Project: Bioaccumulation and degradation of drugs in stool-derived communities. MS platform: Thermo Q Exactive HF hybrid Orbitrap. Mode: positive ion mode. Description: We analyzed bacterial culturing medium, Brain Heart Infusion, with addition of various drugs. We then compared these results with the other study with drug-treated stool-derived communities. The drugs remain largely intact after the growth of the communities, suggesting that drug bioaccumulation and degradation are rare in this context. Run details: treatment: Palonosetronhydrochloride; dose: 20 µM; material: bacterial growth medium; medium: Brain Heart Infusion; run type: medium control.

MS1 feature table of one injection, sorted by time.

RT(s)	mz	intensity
52	323.080	1.7e6
52	285.017	1.4e6
52	477.244	1.2e6
52	398.022	1.1e6
52	177.139	9.9e5
52	280.038	6.8e5
52	241.118	5.3e5
52	136.062	4.7e6
52	252.150	1.5e6
52	328.059	1.2e6
52	74.523	9.6e5
52	509.181	9.1e5
52	288.192	3.8e5
52	171.076	3.5e5
52	99.056	3.1e6
52	98.512	2.4e6
52	131.082	1.6e6
52	268.166	1.5e6
52	116.144	1.4e6
52	245.094	1.2e6
52	254.150	8.8e5
52	284.101	7.5e5
52	141.102	7.4e5
52	74.525	6.5e5
52	481.139	6.4e5
52	369.086	5.6e5
52	139.087	4.9e5
52	467.287	3.6e5
52	324.093	3.4e5
53	209.129	8.2e5
53	113.108	5.7e5
53	470.262	1.6e6
53	524.181	1.1e6
53	455.262	8.4e5
53	337.140	5.8e5
53	223.181	5.4e5
54	170.081	2.0e6
54	257.165	1.4e6
54	233.103	8.7e5
54	539.240	8.0e5
54	323.127	4.2e5
54	469.278	7.4e5
54	491.259	7.3e5
54	230.140	6.7e5
54	179.045	3.5e5
54	261.127	4.4e6
54	243.149	4.3e6
54	183.095	3.6e6
54	379.106	7.7e5
54	127.050	7.7e5
54	274.119	6.9e5
54	487.259	4.4e5
54	249.144	3.9e5
54	523.197	3.8e5
55	114.055	3.5e6
55	338.080	2.7e6
55	201.991	9.1e5
55	538.197	6.4e5
55	79.009	6.0e5
55	313.144	5.7e5
55	79.035	4.4e5
55	485.260	4.1e5
55	131.082	1.9e6
55	238.134	1.7e6
55	105.070	8.4e5
55	539.180	4.9e5
55	153.063	4.0e5
56	210.114	1.3e6
56	215.070	1.3e6
56	266.052	4.3e5
56	216.077	4.0e5
56	209.118	3.9e5
56	282.120	2.0e6
56	199.087	5.5e5
56	214.074	4.3e5
56	149.023	4.2e5
56	238.119	8.4e5
56	283.109	6.5e5
56	144.081	4.8e5
56	64.016	3.6e5
57	249.135	9.4e5
57	516.164	6.2e5
57	265.118	5.7e5
57	270.095	5.3e5
57	146.081	4.8e5
57	193.088	4.5e5
57	337.096	4.5e5
57	204.087	3.6e6
57	202.108	9.6e5
57	342.075	7.5e5
57	192.088	7.4e5
57	164.071	4.5e5
57	196.108	3.8e5
57	501.164	3.5e5
58	116.071	3.5e6
58	294.118	3.2e6
58	197.129	2.8e6
58	182.081	2.8e6
58	226.069	2.3e6
58	209.165	1.7e6
58	158.118	1.2e6
58	258.074	8.3e5
58	163.087	7.7e5
58	223.144	7.5e5
58	285.017	6.9e5
58	413.266	6.1e5
58	326.044	6.1e5
58	483.243	5.5e5
58	175.123	5.1e5
58	200.139	5.0e5
58	162.076	4.6e5
58	313.176	4.1e5
58	141.066	3.5e5
58	204.123	4.0e6
58	315.064	1.2e6
58	515.180	8.2e5
58	129.066	7.6e5
58	60.537	7.1e5
58	493.148	5.4e5
58	154.159	5.2e5
58	244.152	1.1e6
58	385.245	3.3e5
59	198.132	3.6e5
59	190.107	2.6e6
59	144.102	7.5e5
59	483.293	6.0e5
59	434.246	5.4e5
59	485.277	5.2e5
59	455.123	5.1e5
60	280.106	2.2e6
60	249.124	8.6e5
60	151.042	7.7e5
60	265.001	5.3e5
60	373.245	5.1e5
60	164.074	5.0e5
60	60.538	4.9e5
60	100.040	4.9e5
60	470.170	4.6e5
60	257.150	2.0e6
60	300.192	1.2e6
60	85.040	1.2e6
60	505.275	1.1e6
60	133.032	6.5e5
60	255.006	4.3e6
60	356.218	3.5e6
60	213.980	3.1e6
60	433.242	2.3e6
60	398.065	1.4e6
60	287.208	1.4e6
60	205.064	1.2e6
60	456.318	1.0e6
60	231.990	1.0e6
60	414.096	8.9e5
60	269.150	8.0e5
60	228.124	6.3e5
60	345.038	6.2e5
60	371.054	5.8e5
60	449.216	5.4e5
60	242.138	4.4e5
60	401.276	4.2e5
60	390.203	3.3e5
60	236.176	3.3e5
61	129.102	2.4e6
61	169.079	2.0e6
61	224.118	8.3e5
61	265.191	7.9e5
61	174.076	6.7e5
61	413.112	5.4e5
61	107.061	5.3e5
61	233.059	4.7e5
61	144.138	3.9e5
61	352.184	1.9e6
61	144.066	7.3e5
61	173.092	5.8e5
61	268.118	5.1e5
62	357.038	1.7e6
62	298.116	1.5e6
62	259.108	1.3e6
62	200.092	1.3e6
62	386.065	7.8e5
62	378.201	6.0e5
62	223.108	5.1e5
62	368.159	4.9e5
62	253.011	3.5e5
62	231.134	1.6e6
62	154.990	1.6e6
62	345.166	9.9e5
62	291.994	6.0e5
62	257.007	5.7e5
62	273.017	4.4e5
62	243.113	4.3e5
62	217.134	3.9e5
62	283.217	3.8e5
62	197.092	3.2e6
62	146.118	2.7e6
62	277.118	1.8e6
62	184.097	1.2e6
62	212.128	8.0e5
62	205.097	5.4e5
63	128.107	1.1e6
63	217.118	8.2e5
63	465.107	5.1e5
63	154.050	4.9e5
63	522.165	4.7e5
63	375.260	3.8e5
63	362.193	3.5e5
63	245.150	2.4e6
63	140.071	2.3e6
63	72.081	2.0e6
63	449.237	1.7e6
63	139.050	1.6e6
63	236.101	8.8e5
63	289.176	8.2e5
63	188.092	7.6e5
63	274.176	6.7e5
63	283.129	6.0e5
63	228.087	5.7e5
63	141.085	5.3e5
63	299.160	4.7e5
63	277.086	4.4e5
63	198.076	4.1e5
63	263.106	3.9e5
63	465.212	3.8e5
63	472.313	3.7e5
63	353.188	3.4e5
63	149.071	3.3e5
64	440.215	1.2e6
64	165.102	5.8e5
64	197.038	5.3e5
64	127.087	3.6e5
64	289.155	3.5e5
64	322.049	3.5e6
64	60.045	2.8e6
64	229.064	8.4e5
64	158.129	6.4e5
64	239.101	3.4e5
64	331.206	2.0e6
64	507.118	1.5e6
64	363.075	9.8e5
64	268.073	5.7e5
65	453.198	3.0e6
65	249.085	1.4e6
65	374.229	3.7e5
65	648.328	3.6e5
65	367.148	3.6e5
65	429.261	3.5e5
65	281.022	3.4e5
65	163.123	3.3e6
65	138.091	7.2e5
65	541.105	6.5e5
65	222.080	6.0e5
65	183.077	3.5e5
65	299.176	3.3e5
66	198.124	3.5e6
66	261.091	2.7e6
66	197.173	2.6e6
66	186.124	2.1e6
66	154.086	1.7e6
66	240.134	4.7e5
66	537.536	4.2e5
66	472.186	3.4e5
66	229.133	3.1e6
66	438.199	2.7e6
66	460.181	8.2e5
66	232.083	6.9e5
66	243.149	6.6e5
66	364.185	6.0e5
66	214.108	5.6e5
66	473.261	5.0e5
66	185.071	3.8e5
66	574.291	3.6e5
66	572.308	3.3e5
66	247.111	2.8e6
66	356.036	5.8e5
66	279.083	4.4e5
66	281.108	3.8e5
67	526.106	7.7e5
67	105.066	7.7e5
67	258.134	6.1e5
67	509.134	5.4e5
67	234.085	3.9e6
67	152.071	1.4e6
67	492.118	8.3e5
67	190.098	4.3e5
68	324.064	1.1e6
68	213.100	6.6e5
68	248.113	6.5e5
68	494.134	5.9e5
68	136.043	6.7e5
68	263.106	3.5e5
69	153.066	2.1e6
69	176.092	1.1e6
69	251.176	7.5e5
69	198.087	5.8e5
69	72.045	4.5e5
69	269.093	4.1e5
69	158.081	4.2e6
69	253.118	9.6e5
69	84.045	8.3e5
69	181.080	7.1e5
69	264.075	3.9e5
69	565.567	3.5e5
69	166.098	3.6e6
69	193.058	1.4e6
69	185.111	1.1e6
69	116.107	9.1e5
69	271.177	7.4e5
69	404.154	5.6e5
69	250.059	4.5e5
69	445.181	4.3e5
69	227.085	3.7e5
70	307.049	9.4e5
70	129.066	8.8e5
70	477.118	7.4e5
70	213.087	7.3e5
70	423.199	7.1e5
70	371.229	4.3e5
70	248.101	1.9e6
70	100.040	1.6e6
70	117.066	4.3e5
71	267.078	3.7e6
71	283.051	1.0e6
71	275.160	5.4e5
71	215.118	2.0e6
71	312.028	1.0e6
71	233.113	9.5e5
71	61.273	7.0e5
71	207.124	6.3e5
71	283.123	5.1e5
71	487.230	5.0e5
71	303.148	4.8e5
71	509.212	4.8e5
71	61.274	4.6e5
71	89.116	4.5e5
71	281.186	4.2e5
71	79.019	3.7e5
71	156.138	3.5e5
71	156.113	1.1e6
71	210.124	3.9e5
71	292.169	3.5e5
72	250.116	1.0e6
72	260.106	1.4e6
72	314.090	9.4e5
73	282.120	4.6e6
73	74.097	4.3e6
73	111.092	4.1e6
73	214.134	7.6e5
73	222.087	5.7e5
73	293.113	2.5e6
73	150.111	8.3e5
73	89.060	5.2e5
73	182.093	4.1e5
73	156.066	3.7e5
73	231.080	4.9e5
74	211.108	1.9e6
74	263.124	1.4e6
74	328.916	3.3e5
74	139.123	1.3e6
74	177.139	6.1e5
74	323.112	4.2e5
74	453.271	3.7e5
75	239.139	7.9e5
75	573.243	5.3e5
75	69.033	4.3e5
75	223.108	3.4e5
75	301.130	4.8e6
75	127.039	1.6e6
75	321.192	1.4e6
75	446.196	1.1e6
75	311.074	8.2e5
75	295.111	5.9e5
75	376.059	5.6e5
75	273.192	4.0e5
75	387.260	3.7e5
75	342.202	4.3e6
75	120.081	2.4e6
75	195.113	9.7e5
75	278.186	4.1e5
75	235.108	3.9e5
75	69.034	3.8e5
75	333.202	3.4e5
76	74.097	4.8e6
76	239.176	6.8e5
76	169.058	1.7e6
76	242.022	5.0e5
77	541.284	3.9e5
78	297.238	6.6e5
78	74.097	4.6e6
78	297.290	2.8e6
78	297.097	1.8e6
78	297.159	1.1e6
78	140.053	4.4e5
79	297.227	1.7e6
79	298.179	1.2e6
79	159.076	5.4e5
79	227.011	4.7e5
79	233.128	3.8e5
79	86.097	4.6e6
79	181.134	1.7e6
79	223.144	1.4e6
